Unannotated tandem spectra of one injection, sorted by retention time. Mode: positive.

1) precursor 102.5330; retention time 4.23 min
>25%: 56.965 79.018
5-25%: 70.013 88.023

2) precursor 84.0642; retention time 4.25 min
>25%: 56.050
<5%: 55.055 67.055

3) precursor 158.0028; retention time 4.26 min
>25%: 97.008 106.992 125.002
5-25%: 78.997 120.024 130.008 148.018
<5%: 56.965 60.987 112.076 112.112 115.047 158.003

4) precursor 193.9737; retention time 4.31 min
>25%: 58.066 135.044
5-25%: 107.049

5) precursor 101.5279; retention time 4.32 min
>25%: 56.965 79.018
5-25%: 70.013 88.023

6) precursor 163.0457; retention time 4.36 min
>25%: 105.034 139.982 140.030 163.046
5-25%: 80.945 84.960 116.966 122.019 138.034
<5%: 56.965 76.928 98.956 117.070 145.064

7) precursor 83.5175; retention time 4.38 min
>25%: 56.050
5-25%: 55.055

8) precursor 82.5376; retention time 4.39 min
>25%: 55.055 56.965 71.030
5-25%: 65.042

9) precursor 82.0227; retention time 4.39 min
>25%: 56.965
<5%: 70.895 70.898 79.018

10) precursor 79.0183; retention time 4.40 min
>25%: 63.998 79.022
5-25%: 61.011 62.019 72.302
<5%: 50.543

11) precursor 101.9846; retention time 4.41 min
>25%: 56.965 79.018 88.023
5-25%: 70.013

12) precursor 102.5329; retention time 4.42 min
>25%: 56.965 79.018
5-25%: 70.013 88.024

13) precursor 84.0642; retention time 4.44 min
>25%: 56.050
<5%: 55.055

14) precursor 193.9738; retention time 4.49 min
>25%: 58.066 135.044
5-25%: 107.049
<5%: 170.957

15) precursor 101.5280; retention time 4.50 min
>25%: 56.965 79.018
5-25%: 70.013 88.023

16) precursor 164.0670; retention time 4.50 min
>25%: 100.025 141.025
5-25%: 82.014 105.034 106.037 117.966 118.035 120.102 123.040 140.030 140.982
<5%: 84.960 102.092 118.065 136.076 141.051

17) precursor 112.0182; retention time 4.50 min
>25%: 56.965 68.008 77.013 86.018 89.002 98.008
5-25%: 61.040

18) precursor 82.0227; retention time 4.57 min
>25%: 56.965
5-25%: 79.019
<5%: 70.013

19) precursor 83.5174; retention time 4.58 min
>25%: 56.050
5-25%: 56.603 66.388 66.924

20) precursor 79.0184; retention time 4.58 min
>25%: 63.998 79.022
5-25%: 52.047 61.011 71.002
<5%: 66.241 70.910

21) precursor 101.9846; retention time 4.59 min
>25%: 56.965 79.018
5-25%: 70.013 88.023

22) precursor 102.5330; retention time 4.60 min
>25%: 56.965 79.018
5-25%: 70.013 88.023

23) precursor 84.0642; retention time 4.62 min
>25%: 56.050
<5%: 67.055 69.058

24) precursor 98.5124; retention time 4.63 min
>25%: 56.965
<5%: 70.066

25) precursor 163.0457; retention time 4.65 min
>25%: 139.982 140.030 163.046
5-25%: 80.945 84.960 105.034 116.966 122.019 138.034
<5%: 56.966 76.929 98.956

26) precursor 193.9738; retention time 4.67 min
>25%: 135.044
5-25%: 58.066 107.049
<5%: 56.965

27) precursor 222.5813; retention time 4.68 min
>25%: 56.965 176.980 199.996
5-25%: 54.035 84.996 103.007 121.017 158.969 163.018 170.012 181.986 184.028 188.023 194.991 202.039
<5%: 125.986 171.991 182.012

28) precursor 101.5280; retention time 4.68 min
>25%: 56.965 79.018
5-25%: 70.013 88.023

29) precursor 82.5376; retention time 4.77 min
>25%: 55.055 56.966 79.989

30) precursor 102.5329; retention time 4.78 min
>25%: 56.965 79.018
5-25%: 70.013 88.024
<5%: 70.905 70.909

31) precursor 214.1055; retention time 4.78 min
>25%: 94.065 95.069 214.105
<5%: 56.965 67.055 77.039 79.055 81.070 84.960 91.055 100.025 121.048 134.996 142.108 149.940 161.023 208.979

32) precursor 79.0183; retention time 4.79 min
>25%: 61.011 63.998 79.022
5-25%: 70.774
<5%: 71.384

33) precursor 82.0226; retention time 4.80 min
>25%: 56.965
5-25%: 79.018
<5%: 67.042 70.991

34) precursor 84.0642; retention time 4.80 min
>25%: 56.050
<5%: 69.058

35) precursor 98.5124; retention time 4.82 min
>25%: 56.965
<5%: 70.066

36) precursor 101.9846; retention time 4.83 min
>25%: 56.965 79.018 88.024
5-25%: 70.013

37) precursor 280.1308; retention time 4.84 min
>25%: 280.131
5-25%: 70.040 220.060
<5%: 84.960 149.023 173.958 219.057 222.925 256.909

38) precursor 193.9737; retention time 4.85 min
>25%: 58.066 135.044
5-25%: 107.049
<5%: 170.958 176.070

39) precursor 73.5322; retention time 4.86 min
>25%: 56.050 57.034
5-25%: 55.055 57.071

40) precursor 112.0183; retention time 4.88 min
>25%: 56.965 77.013 86.018 89.002 98.007
5-25%: 58.077 61.040 68.008 84.081

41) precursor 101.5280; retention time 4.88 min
>25%: 56.965 79.018
5-25%: 70.013 88.023

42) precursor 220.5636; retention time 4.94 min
>25%: 90.977 174.985 186.039 195.045
5-25%: 56.965 156.974 177.034 198.001 204.050 209.055 218.060
<5%: 159.023 168.029 179.990 183.036 198.049 207.054 219.056

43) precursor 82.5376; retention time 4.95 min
>25%: 55.055 56.965 71.003

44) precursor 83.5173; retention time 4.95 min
>25%: 56.050
5-25%: 55.055 56.981

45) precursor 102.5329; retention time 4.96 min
>25%: 56.965 79.018 88.024
5-25%: 70.013

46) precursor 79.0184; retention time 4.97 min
>25%: 63.998 79.022
5-25%: 51.958 61.011 70.773 70.777

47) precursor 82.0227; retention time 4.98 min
>25%: 56.965
5-25%: 67.510
<5%: 56.569 76.516 79.019

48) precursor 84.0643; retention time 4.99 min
>25%: 56.050

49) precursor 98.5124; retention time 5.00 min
>25%: 56.965
<5%: 70.066

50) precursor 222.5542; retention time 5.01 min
>25%: 176.980 199.996
5-25%: 56.965 158.970 174.985 181.986 194.991
<5%: 97.992 122.009 171.991

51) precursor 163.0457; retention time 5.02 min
>25%: 139.982 140.030 163.046
5-25%: 80.946 84.960 105.034 116.966 122.019 138.034

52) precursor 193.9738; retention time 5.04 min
>25%: 135.044
5-25%: 58.066 107.049
<5%: 152.947 170.958 176.070

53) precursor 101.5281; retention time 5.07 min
>25%: 56.965 79.018
5-25%: 70.013 88.023

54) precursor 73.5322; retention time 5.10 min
>25%: 56.050 57.034
5-25%: 55.055 57.071 71.360
<5%: 56.501

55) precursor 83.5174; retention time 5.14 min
>25%: 56.050
5-25%: 58.817 77.454 80.747

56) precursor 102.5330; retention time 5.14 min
>25%: 56.965 79.018
5-25%: 70.013 88.023

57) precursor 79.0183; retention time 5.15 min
>25%: 63.998 79.022
5-25%: 61.011 66.841 71.149 71.152
<5%: 51.751 64.255 68.188

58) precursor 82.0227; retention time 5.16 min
>25%: 56.965
5-25%: 79.018
<5%: 64.997 76.103

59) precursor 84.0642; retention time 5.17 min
>25%: 56.050
<5%: 53.003

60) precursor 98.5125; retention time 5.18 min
>25%: 56.965
<5%: 70.066

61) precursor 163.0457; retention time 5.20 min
>25%: 140.030 163.046
5-25%: 80.945 105.034 116.966 122.019 138.034 139.982
<5%: 70.074 76.928 84.960 98.956

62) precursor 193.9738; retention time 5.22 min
>25%: 58.066 135.044
5-25%: 107.049
<5%: 91.055 170.958 176.070 192.033

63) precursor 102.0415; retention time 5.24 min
>25%: 56.965 79.018
5-25%: 70.013 88.024

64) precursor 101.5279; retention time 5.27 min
>25%: 56.965 79.018
5-25%: 70.013 88.023
<5%: 59.061

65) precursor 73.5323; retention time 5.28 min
>25%: 56.050 57.034
5-25%: 50.367 55.953 56.058 57.071 57.455 68.601

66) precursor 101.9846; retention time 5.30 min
>25%: 56.965 79.018 88.023
5-25%: 70.013

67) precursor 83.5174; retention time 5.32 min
>25%: 56.050
5-25%: 56.996

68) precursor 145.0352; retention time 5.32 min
>25%: 122.019
5-25%: 78.997 97.008 121.966 145.035
<5%: 60.987 62.930 104.009

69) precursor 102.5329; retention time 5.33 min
>25%: 56.965 79.018
5-25%: 70.013 88.024

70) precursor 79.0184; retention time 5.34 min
>25%: 63.998 79.022
5-25%: 53.994 61.011 65.374 71.592
<5%: 60.506

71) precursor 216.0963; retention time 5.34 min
>25%: 57.071
5-25%: 56.965 84.960 165.048 174.054 193.017 211.028
<5%: 92.950 151.937 156.043 193.080

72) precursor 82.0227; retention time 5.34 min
>25%: 56.965
5-25%: 67.510 76.516 79.019
<5%: 51.323 74.487

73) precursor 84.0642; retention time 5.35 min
>25%: 56.050

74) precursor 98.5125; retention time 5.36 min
>25%: 56.965
<5%: 70.066

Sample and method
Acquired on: Q Exactive Plus
Material: backyard soil
Extract: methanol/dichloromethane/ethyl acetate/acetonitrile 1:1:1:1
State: OK
Setting: city: Oklahoma City
Method: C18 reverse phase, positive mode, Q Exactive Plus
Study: Universtiy of Oklahoma USA soils 2019
